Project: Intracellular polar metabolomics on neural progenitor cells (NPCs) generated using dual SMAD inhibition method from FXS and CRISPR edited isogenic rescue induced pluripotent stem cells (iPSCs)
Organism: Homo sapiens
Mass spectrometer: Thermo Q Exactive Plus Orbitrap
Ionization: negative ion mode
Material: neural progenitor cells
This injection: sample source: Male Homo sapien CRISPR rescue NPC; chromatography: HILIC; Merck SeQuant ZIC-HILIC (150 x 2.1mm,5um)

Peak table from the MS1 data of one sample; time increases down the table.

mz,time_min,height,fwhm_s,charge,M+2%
95.013,8.60,1.1e5,8,-,-
618.253,8.60,1.0e5,13,-,-
109.028,8.60,1.0e5,17,-,-
250.948,8.60,7.8e4,4,-,-
289.069,8.60,7.7e4,13,-,-
366.043,8.60,1.4e5,10,-,-
305.901,8.60,7.4e4,7,-,-
93.033,8.62,6.2e5,89,-,-
78.965,8.62,5.4e5,57,-,-
146.100,8.62,3.0e5,4,-,-
128.028,8.62,1.9e5,8,-,-
153.997,8.62,1.6e5,11,-,-
459.086,8.62,1.1e5,7,-,-
310.077,8.62,9.2e4,9,-,-
397.989,8.62,7.4e4,8,-,-
91.029,8.65,8.0e5,7,-,-
147.042,8.65,6.3e5,7,-,-
218.067,8.65,5.1e5,10,-,-
96.984,8.65,3.4e5,57,-,-
198.077,8.65,3.1e5,6,-,-
225.089,8.65,3.1e5,4,-,-
284.268,8.65,2.5e5,205,-,-
255.100,8.65,2.0e5,4,-,-
144.056,8.65,2.0e5,6,-,-
177.040,8.65,1.8e5,18,-,-
240.089,8.65,1.6e5,6,-,-
521.132,8.65,1.5e5,7,-,-
378.098,8.65,1.4e5,9,-,-
244.084,8.65,1.4e5,4,-,-
226.073,8.65,1.2e5,4,-,-
390.097,8.65,1.2e5,8,-,-
97.180,8.65,1.1e5,11,-,-
230.104,8.65,1.0e5,4,-,-
267.100,8.65,9.3e4,4,-,-
251.105,8.65,8.9e4,4,-,-
250.093,8.65,8.3e4,10,-,-
263.035,8.65,8.1e4,8,-,-
257.116,8.65,7.7e4,4,-,-
122.035,8.67,6.6e5,6,-,-
92.024,8.67,3.8e5,4,-,-
